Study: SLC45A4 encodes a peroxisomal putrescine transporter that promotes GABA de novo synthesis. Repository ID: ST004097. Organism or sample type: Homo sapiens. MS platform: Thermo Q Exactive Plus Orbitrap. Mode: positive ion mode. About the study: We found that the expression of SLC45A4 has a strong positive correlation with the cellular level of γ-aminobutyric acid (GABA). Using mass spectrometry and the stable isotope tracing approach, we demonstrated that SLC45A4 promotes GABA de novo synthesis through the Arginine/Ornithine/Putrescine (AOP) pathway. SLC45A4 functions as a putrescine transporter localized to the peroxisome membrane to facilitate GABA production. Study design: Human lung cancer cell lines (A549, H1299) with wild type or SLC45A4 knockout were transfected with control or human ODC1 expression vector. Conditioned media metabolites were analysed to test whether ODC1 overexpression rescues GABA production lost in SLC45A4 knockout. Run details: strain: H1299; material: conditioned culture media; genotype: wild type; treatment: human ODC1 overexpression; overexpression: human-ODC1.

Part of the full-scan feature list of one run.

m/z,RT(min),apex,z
314.181,15.66,3.1e5,-
106.087,15.67,4.4e5,-
119.090,15.68,4.9e5,-
245.150,15.68,3.2e5,-
133.097,15.70,3.3e5,-
118.087,15.70,8.8e6,-
139.050,15.71,4.1e5,-
88.051,15.74,2.4e6,-
130.061,15.74,6.1e5,-
252.144,15.74,3.6e5,-
182.103,15.74,3.3e5,-
188.128,15.74,3.1e5,-
122.082,15.75,2.0e6,1
112.051,15.75,9.9e5,1
89.035,15.79,1.2e6,-
144.041,15.79,4.9e5,-
186.062,15.79,3.9e5,-
208.044,15.79,3.6e5,-
142.948,15.82,5.1e5,-
116.071,15.83,4.5e5,-
136.062,15.85,3.5e5,-
104.071,15.85,8.7e5,-
134.081,15.85,4.2e5,-
156.077,15.89,4.1e5,-
87.045,16.00,3.4e5,-
327.142,16.47,4.7e5,-
217.108,16.52,3.6e5,-
340.249,16.52,3.0e5,-
149.024,16.52,3.4e5,-
156.041,16.66,5.6e5,-
312.254,16.73,7.5e5,-
166.108,16.76,3.9e5,-
132.102,16.76,3.1e5,-
151.097,16.94,2.8e6,-
88.076,17.04,5.5e5,-
196.126,17.04,2.9e5,-
168.123,17.16,1.4e6,-
388.255,17.45,4.0e5,-
300.202,17.68,9.3e5,1
344.228,17.70,6.5e5,-
